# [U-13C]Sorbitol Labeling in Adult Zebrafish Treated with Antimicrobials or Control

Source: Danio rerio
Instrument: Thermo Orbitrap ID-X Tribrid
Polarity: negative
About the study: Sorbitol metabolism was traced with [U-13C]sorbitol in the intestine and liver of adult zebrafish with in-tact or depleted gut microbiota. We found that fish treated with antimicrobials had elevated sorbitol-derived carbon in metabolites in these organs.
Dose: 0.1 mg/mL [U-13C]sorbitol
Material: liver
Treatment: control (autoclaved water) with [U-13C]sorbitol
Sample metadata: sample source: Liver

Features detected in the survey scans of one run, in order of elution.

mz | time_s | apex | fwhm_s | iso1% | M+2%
88.998 | 285 | 3.7e3 | 5 | - | -
111.010 | 285 | 3.0e3 | 7 | - | -
89.051 | 286 | 4.8e3 | 4 | - | -
112.052 | 286 | 4.1e3 | 17 | - | -
89.040 | 286 | 3.7e3 | 5 | - | -
151.027 | 286 | 2.3e4 | 2 | - | -
206.103 | 286 | 1.5e4 | 7 | 10 | -
384.153 | 286 | 8.5e3 | 7 | 22 | -
99.009 | 286 | 5.8e3 | 3 | - | -
83.025 | 287 | 4.1e3 | 5 | - | -
187.042 | 289 | 2.7e4 | 7 | - | -
177.098 | 289 | 7.5e3 | 4 | - | -
267.066 | 289 | 4.7e3 | 5 | - | -
281.054 | 289 | 5.4e3 | 8 | 20 | -
129.020 | 289 | 3.4e3 | 13 | - | -
129.020 | 290 | 6.2e3 | 14 | - | -
186.046 | 290 | 5.8e3 | 14 | - | -
201.040 | 290 | 5.4e3 | 11 | - | -
273.021 | 290 | 3.4e3 | 8 | - | -
357.106 | 290 | 1.1e4 | 8 | 17 | -
99.009 | 290 | 6.7e3 | 9 | - | -
187.042 | 291 | 3.0e4 | 8 | 3 | -
303.051 | 291 | 2.9e3 | 10 | - | -
135.031 | 292 | 4.3e3 | 11 | - | -
268.071 | 292 | 3.4e3 | 10 | - | -
171.029 | 292 | 8.8e3 | 11 | - | -
73.030 | 292 | 5.6e3 | 10 | - | -
145.016 | 292 | 4.8e3 | 4 | - | -
179.058 | 292 | 4.0e3 | 14 | - | -
87.009 | 293 | 1.8e4 | 16 | - | -
130.088 | 293 | 1.1e4 | 4 | - | -
68.996 | 293 | 3.7e3 | 8 | - | -
201.038 | 293 | 7.6e3 | 14 | 19 | -
89.051 | 293 | 5.2e3 | 4 | - | -
89.033 | 293 | 4.6e3 | 3 | - | -
228.995 | 293 | 4.6e3 | 16 | - | -
89.019 | 293 | 4.0e3 | 5 | - | -
89.009 | 293 | 3.5e3 | 3 | - | -
89.041 | 293 | 3.3e3 | 7 | - | -
127.004 | 294 | 1.4e4 | 2 | - | -
89.029 | 294 | 6.7e3 | 14 | - | -
88.998 | 294 | 5.9e3 | 7 | - | -
179.056 | 294 | 5.9e3 | 14 | - | -
186.047 | 294 | 3.9e3 | 14 | - | -
89.060 | 294 | 3.6e3 | 3 | - | -
177.042 | 295 | 1.5e4 | 4 | - | -
164.073 | 295 | 7.7e3 | 4 | - | -
89.052 | 295 | 4.4e3 | 7 | - | -
89.040 | 295 | 4.1e3 | 7 | - | -
89.030 | 295 | 5.1e3 | 5 | - | -
283.266 | 295 | 5.1e3 | 7 | - | -
89.030 | 295 | 4.0e3 | 15 | - | -
89.055 | 295 | 3.0e3 | 7 | - | -
158.120 | 296 | 6.5e3 | 9 | 16 | -
171.028 | 297 | 1.6e4 | 17 | - | -
202.110 | 297 | 7.0e3 | 7 | - | -
146.967 | 297 | 4.9e3 | 6 | - | -
157.125 | 298 | 4.7e3 | 17 | - | -
99.009 | 298 | 4.5e3 | 7 | - | -
158.119 | 298 | 1.7e4 | 10 | - | -
202.108 | 298 | 7.9e3 | 13 | - | -
369.068 | 298 | 3.5e3 | 10 | - | -
83.025 | 299 | 8.2e3 | 7 | - | -
262.130 | 299 | 4.7e3 | 11 | 17 | -
160.062 | 300 | 9.5e3 | 3 | - | -
147.031 | 300 | 4.1e3 | 5 | - | -
73.030 | 301 | 7.8e4 | 5 | - | -
156.992 | 301 | 3.9e3 | 10 | - | -
165.076 | 301 | 3.2e3 | 7 | - | -
147.030 | 301 | 5.4e3 | 9 | - | -
151.043 | 301 | 3.5e3 | 9 | - | -
88.041 | 301 | 2.9e3 | 9 | - | -
73.030 | 302 | 8.5e4 | 10 | - | -
217.005 | 302 | 5.0e3 | 22 | - | -
118.993 | 302 | 4.4e3 | 7 | - | -
262.018 | 302 | 3.5e3 | 11 | - | -
146.018 | 303 | 6.4e3 | 10 | 18 | -
178.044 | 303 | 5.7e3 | 9 | - | -
83.014 | 303 | 3.2e3 | 7 | - | -
160.062 | 303 | 1.8e4 | 8 | 5 | -
120.039 | 303 | 5.5e3 | 5 | - | -
99.009 | 303 | 4.3e3 | 7 | - | -
130.084 | 303 | 4.0e3 | 5 | - | -
142.021 | 304 | 3.6e3 | 7 | - | -
182.989 | 304 | 8.0e4 | 8 | 1 | -
125.900 | 304 | 1.6e4 | 5 | - | -
145.018 | 304 | 2.9e3 | 5 | - | -
156.998 | 306 | 2.9e3 | 7 | - | -
133.050 | 306 | 3.3e3 | 13 | - | -
111.009 | 306 | 3.0e3 | 8 | - | -
212.090 | 307 | 6.0e3 | 9 | - | -
226.075 | 307 | 3.2e3 | 8 | - | -
236.005 | 308 | 7.3e3 | 29 | - | -
169.062 | 308 | 4.5e3 | 11 | - | -
128.036 | 308 | 3.7e3 | 7 | - | -
141.019 | 309 | 7.6e3 | 7 | - | -
146.969 | 309 | 3.2e3 | 5 | - | -
254.016 | 309 | 6.9e4 | 21 | - | -
123.902 | 309 | 6.1e4 | 10 | - | -
134.895 | 309 | 1.6e4 | 20 | - | -
75.009 | 309 | 5.3e3 | 7 | - | -
173.424 | 309 | 2.9e3 | 3 | - | -
114.936 | 310 | 1.4e4 | 19 | - | -
156.998 | 310 | 3.3e3 | 4 | - | -
151.040 | 311 | 1.0e4 | 8 | - | -
154.051 | 313 | 9.6e3 | 7 | - | -
216.051 | 313 | 5.1e3 | 7 | - | -
185.056 | 313 | 3.6e3 | 8 | - | -
136.892 | 313 | 3.6e3 | 27 | - | -
283.078 | 314 | 6.8e3 | 18 | - | -
199.042 | 314 | 3.7e3 | 8 | - | -
147.030 | 314 | 3.7e3 | 8 | - | -
116.935 | 314 | 3.1e3 | 4 | - | -
120.038 | 315 | 2.5e4 | 14 | - | -
125.899 | 315 | 4.3e3 | 5 | - | -
99.020 | 315 | 3.7e3 | 5 | - | -
248.973 | 315 | 8.2e3 | 126 | - | -
284.015 | 316 | 5.1e3 | 8 | - | -
156.998 | 316 | 3.9e3 | 7 | - | -
166.054 | 316 | 3.0e3 | 28 | - | -
121.039 | 318 | 4.4e3 | 51 | - | -
149.046 | 318 | 6.3e4 | 6 | 3 | 5
217.003 | 318 | 3.4e4 | 13 | - | -
207.087 | 318 | 7.8e3 | 7 | - | -
201.025 | 318 | 5.4e3 | 16 | - | -
143.991 | 318 | 3.3e3 | 18 | - | -
141.020 | 319 | 8.0e3 | 30 | - | -
101.061 | 319 | 3.9e3 | 5 | - | -
134.866 | 319 | 6.4e3 | 20 | - | -
212.090 | 319 | 2.9e3 | 11 | 20 | -
103.040 | 321 | 6.4e4 | 13 | 2 | -
180.031 | 321 | 3.7e3 | 5 | - | -
75.009 | 321 | 3.7e3 | 7 | - | -
144.066 | 321 | 3.2e3 | 7 | - | -
116.035 | 321 | 1.8e4 | 5 | 4 | -
171.073 | 321 | 4.1e3 | 5 | - | -
133.050 | 321 | 3.8e3 | 7 | - | -
85.029 | 321 | 3.1e3 | 5 | - | -
74.025 | 322 | 4.3e3 | 6 | - | -
115.040 | 322 | 3.7e3 | 10 | - | -
139.051 | 322 | 3.9e3 | 8 | - | -
189.077 | 323 | 1.4e4 | 6 | 10 | -
193.017 | 323 | 7.0e3 | 5 | - | -
256.044 | 323 | 5.2e3 | 6 | 24 | -
227.201 | 323 | 3.2e3 | 14 | - | -
127.077 | 324 | 1.0e5 | 5 | 3 | -
145.014 | 324 | 1.7e4 | 5 | 4 | -
121.031 | 324 | 6.8e3 | 8 | - | -
116.935 | 324 | 3.0e3 | 6 | - | -
191.019 | 325 | 4.9e3 | 7 | - | -
125.900 | 325 | 2.0e4 | 34 | - | -
129.019 | 325 | 4.3e3 | 27 | - | -
79.957 | 326 | 4.4e3 | 10 | - | -
243.011 | 326 | 3.5e3 | 4 | - | -
173.423 | 326 | 3.1e3 | 13 | - | -
193.018 | 326 | 3.0e3 | 3 | - | -
82.041 | 327 | 3.7e3 | 4 | - | -
145.051 | 327 | 1.4e4 | 6 | - | -
320.092 | 327 | 9.2e3 | 10 | 12 | -
79.958 | 327 | 3.2e3 | 8 | - | -
120.038 | 328 | 2.1e4 | 9 | - | -
209.969 | 328 | 1.2e4 | 8 | - | -
242.078 | 328 | 3.3e3 | 8 | - | -
254.982 | 329 | 2.7e4 | 5 | 5 | 4
87.004 | 330 | 3.3e3 | 4 | - | -
226.998 | 330 | 3.0e3 | 7 | - | -
114.936 | 331 | 1.8e4 | 3 | - | -
117.019 | 331 | 2.1e4 | 5 | - | -
144.030 | 331 | 4.2e3 | 10 | - | -
147.030 | 332 | 6.4e3 | 15 | - | -
150.889 | 332 | 5.4e3 | 9 | - | -
132.923 | 332 | 3.1e3 | 13 | - | -
101.061 | 333 | 3.6e3 | 4 | - | -
114.936 | 333 | 1.7e4 | 4 | - | -
129.019 | 333 | 3.1e3 | 6 | - | -
156.998 | 334 | 3.8e3 | 17 | - | -
150.042 | 335 | 6.6e4 | 7 | 1 | -
187.098 | 336 | 6.7e4 | 5 | 4 | -
173.424 | 336 | 3.0e3 | 20 | - | -
73.030 | 336 | 4.9e4 | 4 | - | -
111.020 | 337 | 6.0e3 | 63 | - | -
153.030 | 337 | 3.8e3 | 14 | - | -
82.041 | 337 | 7.2e3 | 20 | - | -
106.041 | 337 | 5.8e3 | 5 | - | -
284.267 | 337 | 3.2e3 | 14 | - | -
94.981 | 338 | 6.8e4 | 37 | - | -
68.996 | 339 | 3.5e4 | 4 | - | -
138.987 | 339 | 3.6e3 | 10 | - | -
102.056 | 339 | 8.7e4 | 10 | 2 | -
255.233 | 339 | 3.3e4 | 118 | - | -
322.114 | 339 | 6.8e3 | 8 | - | -
87.004 | 339 | 3.9e3 | 5 | - | -
179.056 | 340 | 2.6e4 | 9 | 5 | -
120.038 | 340 | 2.5e4 | 13 | - | -
151.061 | 340 | 5.9e3 | 11 | - | -
135.045 | 340 | 2.9e3 | 15 | - | -
75.009 | 340 | 2.8e4 | 9 | - | -
104.021 | 340 | 3.4e3 | 11 | - | -
155.005 | 340 | 3.0e3 | 30 | - | -
189.041 | 342 | 6.4e4 | 8 | - | -
121.031 | 342 | 6.0e4 | 11 | - | -
146.046 | 342 | 2.2e4 | 7 | 5 | 3
114.936 | 342 | 1.7e4 | 4 | - | -
76.970 | 342 | 6.0e3 | 30 | - | -
87.045 | 342 | 2.9e3 | 4 | - | -
99.020 | 342 | 9.0e3 | 37 | - | -
101.061 | 342 | 7.9e3 | 39 | - | -
169.098 | 342 | 4.9e3 | 39 | - | -
159.066 | 342 | 3.8e3 | 20 | - | -
105.017 | 343 | 8.1e3 | 16 | - | -
115.076 | 343 | 4.0e3 | 35 | - | -
202.120 | 344 | 1.7e4 | 10 | 8 | -
146.025 | 345 | 8.3e3 | 65 | - | -
156.998 | 345 | 4.9e3 | 40 | - | -
134.865 | 345 | 4.4e3 | 17 | - | -
73.030 | 345 | 5.5e4 | 5 | - | -
120.035 | 345 | 7.0e3 | 16 | - | -
78.959 | 345 | 4.6e3 | 33 | - | -
76.970 | 345 | 3.9e3 | 5 | - | -
106.041 | 345 | 3.4e3 | 11 | - | -
122.025 | 345 | 2.8e3 | 58 | - | -
171.041 | 346 | 2.0e4 | 6 | 7 | -
166.054 | 346 | 4.2e3 | 28 | - | -
121.031 | 347 | 5.4e4 | 7 | - | -
114.936 | 347 | 2.0e4 | 9 | - | -
96.970 | 347 | 1.8e4 | 30 | - | -
196.072 | 347 | 6.4e3 | 7 | - | -
120.038 | 347 | 2.6e4 | 11 | - | -
148.043 | 347 | 8.2e3 | 2 | - | -
129.019 | 347 | 4.4e3 | 25 | - | -
164.057 | 347 | 4.1e3 | 11 | - | -
136.863 | 347 | 3.1e3 | 4 | - | -
295.191 | 347 | 3.1e3 | 22 | - | -
171.103 | 347 | 3.0e3 | 3 | - | -
125.900 | 348 | 2.3e4 | 13 | 3 | -
174.957 | 348 | 2.2e4 | 25 | - | -
123.027 | 348 | 4.6e3 | 19 | - | -
147.030 | 348 | 8.8e3 | 7 | - | -
187.072 | 350 | 4.2e3 | 6 | - | -
73.030 | 350 | 5.5e4 | 4 | - | -
119.037 | 350 | 2.1e4 | 14 | - | -
293.176 | 350 | 1.2e4 | 117 | - | -
141.020 | 350 | 1.1e4 | 8 | 8 | -
141.019 | 350 | 9.1e3 | 3 | 9 | -
135.030 | 350 | 3.3e3 | 30 | - | -
243.009 | 351 | 7.8e3 | 125 | - | -
156.001 | 351 | 6.1e3 | 47 | - | -
88.004 | 351 | 5.7e3 | 11 | - | -
171.102 | 351 | 3.7e3 | 20 | - | -
173.423 | 351 | 3.1e3 | 7 | - | -
121.944 | 352 | 3.7e3 | 28 | - | -
139.051 | 352 | 3.0e3 | 8 | - | -
87.003 | 353 | 4.4e3 | 57 | - | -
194.905 | 353 | 3.2e3 | 7 | - | -
270.102 | 353 | 1.6e4 | 37 | - | -
283.264 | 353 | 1.3e4 | 111 | - | -
119.947 | 353 | 1.2e4 | 37 | - | -
226.996 | 353 | 1.0e4 | 24 | - | -
151.043 | 353 | 5.1e3 | 50 | - | -
109.041 | 353 | 3.6e3 | 56 | - | -
123.027 | 353 | 3.2e3 | 4 | - | -
389.291 | 353 | 3.1e3 | 35 | - | -
215.083 | 354 | 5.1e4 | 7 | 9 | -
147.030 | 354 | 1.1e4 | 7 | - | -
180.030 | 354 | 7.0e3 | 67 | - | -
149.047 | 354 | 5.1e3 | 9 | - | -
116.928 | 354 | 7.5e3 | 27 | - | -
92.928 | 354 | 4.1e3 | 23 | - | -
99.009 | 354 | 3.5e3 | 19 | - | -
113.989 | 354 | 2.9e3 | 17 | - | -
134.895 | 355 | 2.1e4 | 8 | - | -
136.892 | 355 | 5.4e3 | 8 | - | -
150.039 | 355 | 5.0e3 | 10 | - | -
98.025 | 355 | 3.4e3 | 10 | - | -
80.917 | 356 | 6.2e4 | 14 | - | -
78.919 | 356 | 5.8e4 | 12 | - | -
163.896 | 356 | 4.2e3 | 11 | - | -
113.000 | 356 | 4.8e3 | 5 | - | -
165.894 | 356 | 3.7e3 | 14 | - | -
270.946 | 356 | 3.6e3 | 8 | - | -
272.944 | 356 | 3.5e3 | 10 | - | -
228.993 | 356 | 3.2e3 | 20 | - | -
203.083 | 357 | 1.0e5 | 8 | 6 | -
140.919 | 357 | 3.7e3 | 6 | - | -
68.996 | 357 | 3.7e4 | 3 | - | -
143.108 | 357 | 5.8e3 | 115 | - | -
129.092 | 358 | 3.2e3 | 7 | - | -
141.020 | 359 | 8.1e3 | 22 | - | -
157.123 | 360 | 2.6e4 | 61 | - | -
101.061 | 360 | 3.5e3 | 3 | - | -
75.009 | 361 | 3.7e3 | 4 | - | -
142.917 | 362 | 4.0e3 | 16 | - | -
146.082 | 363 | 2.3e4 | 8 | - | -
114.936 | 363 | 1.6e4 | 13 | - | -
111.020 | 364 | 3.2e3 | 6 | - | -
201.027 | 365 | 4.6e3 | 9 | - | -
199.170 | 365 | 2.9e3 | 61 | - | -
112.052 | 365 | 1.8e4 | 98 | - | -
125.900 | 366 | 2.3e4 | 17 | - | -
99.020 | 366 | 4.4e3 | 4 | - | -
158.061 | 366 | 2.9e3 | 11 | - | -
121.031 | 367 | 1.7e4 | 17 | - | -
141.019 | 367 | 8.4e3 | 16 | - | -
147.030 | 368 | 4.5e3 | 16 | - | -
114.936 | 369 | 1.7e4 | 4 | - | -
115.059 | 369 | 1.6e4 | 8 | - | -
88.040 | 369 | 6.8e3 | 86 | - | -
116.972 | 369 | 3.1e3 | 36 | - | -
196.059 | 369 | 4.9e3 | 10 | - | -
157.037 | 370 | 8.6e4 | 8 | 3 | -
171.066 | 370 | 6.8e3 | 19 | - | -
124.992 | 371 | 3.0e3 | 5 | - | -
125.900 | 371 | 2.5e4 | 4 | - | -
124.991 | 373 | 3.2e3 | 9 | - | -
121.031 | 374 | 1.7e4 | 21 | - | -
114.936 | 374 | 1.6e4 | 3 | - | -
82.041 | 374 | 4.6e3 | 4 | - | -
134.866 | 374 | 4.3e3 | 7 | - | -
167.851 | 375 | 5.6e3 | 36 | - | -
120.038 | 376 | 2.3e4 | 2 | 6 | -
115.040 | 376 | 4.5e3 | 4 | - | -
198.074 | 377 | 3.9e3 | 11 | - | -
128.035 | 377 | 2.0e4 | 11 | 5 | -
120.038 | 378 | 2.4e4 | 4 | 6 | 2
169.849 | 378 | 7.9e3 | 36 | - | -
282.085 | 378 | 5.9e4 | 8 | 7 | -
147.030 | 379 | 5.0e3 | 8 | - | -
95.025 | 379 | 3.6e3 | 25 | - | -
178.815 | 380 | 5.5e3 | 38 | - | -
176.817 | 380 | 3.5e3 | 31 | - | -
125.900 | 381 | 2.6e4 | 5 | 3 | -
202.026 | 381 | 2.9e3 | 13 | - | -
281.248 | 383 | 3.1e3 | 25 | - | -
118.993 | 384 | 1.5e4 | 69 | - | -
284.062 | 384 | 3.2e3 | 16 | - | -
134.028 | 384 | 4.3e3 | 9 | - | -
109.041 | 384 | 2.9e3 | 14 | - | -
221.067 | 386 | 1.1e5 | 16 | - | -
101.025 | 386 | 4.9e3 | 4 | - | -
83.025 | 386 | 2.0e4 | 98 | - | -
112.999 | 386 | 9.5e3 | 50 | - | -
125.900 | 387 | 2.4e4 | 7 | - | -
147.946 | 387 | 8.6e3 | 63 | - | -
196.072 | 387 | 3.1e3 | 7 | - | -
189.040 | 387 | 1.2e4 | 17 | - | -
110.025 | 387 | 3.0e3 | 16 | - | -
141.020 | 388 | 9.2e3 | 31 | - | -
222.070 | 388 | 5.2e3 | 16 | - | -
144.066 | 388 | 5.0e3 | 8 | - | -
128.010 | 388 | 3.1e3 | 117 | - | -
146.969 | 388 | 3.1e3 | 23 | - | -
256.236 | 389 | 5.0e3 | 111 | - | -
146.046 | 389 | 3.6e3 | 18 | - | -
233.154 | 389 | 3.4e3 | 99 | - | -
114.936 | 389 | 2.1e4 | 20 | - | -
142.020 | 389 | 2.1e4 | 82 | - | -
179.046 | 389 | 4.1e3 | 30 | - | -
101.061 | 389 | 3.0e3 | 6 | - | -
173.423 | 389 | 3.0e3 | 19 | - | -
129.020 | 390 | 3.3e3 | 6 | - | -
171.041 | 390 | 3.8e3 | 13 | - | -
162.982 | 391 | 4.5e4 | 117 | - | -
143.021 | 392 | 3.6e3 | 17 | - | -
149.944 | 392 | 3.4e3 | 60 | - | -
99.008 | 392 | 2.8e3 | 16 | - | -
127.001 | 392 | 4.0e3 | 34 | - | -
143.991 | 393 | 4.7e3 | 37 | - | -
125.900 | 394 | 3.0e4 | 6 | - | -
121.031 | 394 | 1.0e4 | 4 | - | -
114.936 | 395 | 2.2e4 | 3 | - | -
68.996 | 396 | 4.2e4 | 42 | - | -
88.040 | 396 | 6.9e3 | 33 | - | -
116.035 | 396 | 4.1e3 | 20 | - | -
156.991 | 397 | 1.8e4 | 94 | - | -
115.040 | 397 | 7.0e3 | 60 | - | -
102.056 | 398 | 3.3e3 | 10 | - | -
114.936 | 398 | 2.2e4 | 3 | - | -
202.079 | 398 | 6.6e3 | 116 | - | -
99.006 | 398 | 3.3e3 | 30 | - | -
125.900 | 399 | 3.4e4 | 11 | - | -
120.038 | 399 | 2.6e4 | 10 | - | -
121.031 | 400 | 9.2e3 | 10 | - | -
116.934 | 400 | 7.4e3 | 67 | - | -
127.015 | 400 | 5.9e3 | 51 | - | -
138.023 | 400 | 3.8e3 | 3 | - | -
101.061 | 400 | 3.3e3 | 5 | - | -
173.424 | 404 | 3.0e3 | 7 | - | -
220.119 | 404 | 2.1e4 | 9 | 7 | -
146.082 | 404 | 1.2e4 | 8 | - | -
211.028 | 404 | 9.2e3 | 11 | 9 | -
147.030 | 404 | 5.5e3 | 26 | - | -
250.011 | 404 | 4.3e3 | 10 | - | -
143.036 | 404 | 3.6e3 | 5 | - | -
138.023 | 405 | 6.8e4 | 4 | 2 | 3
223.138 | 405 | 3.7e3 | 7 | - | -
106.041 | 405 | 3.1e3 | 2 | - | -
137.035 | 406 | 4.7e3 | 40 | - | -
165.037 | 406 | 3.3e3 | 7 | - | -
120.038 | 406 | 2.4e4 | 4 | - | -
187.092 | 406 | 4.7e3 | 9 | - | -
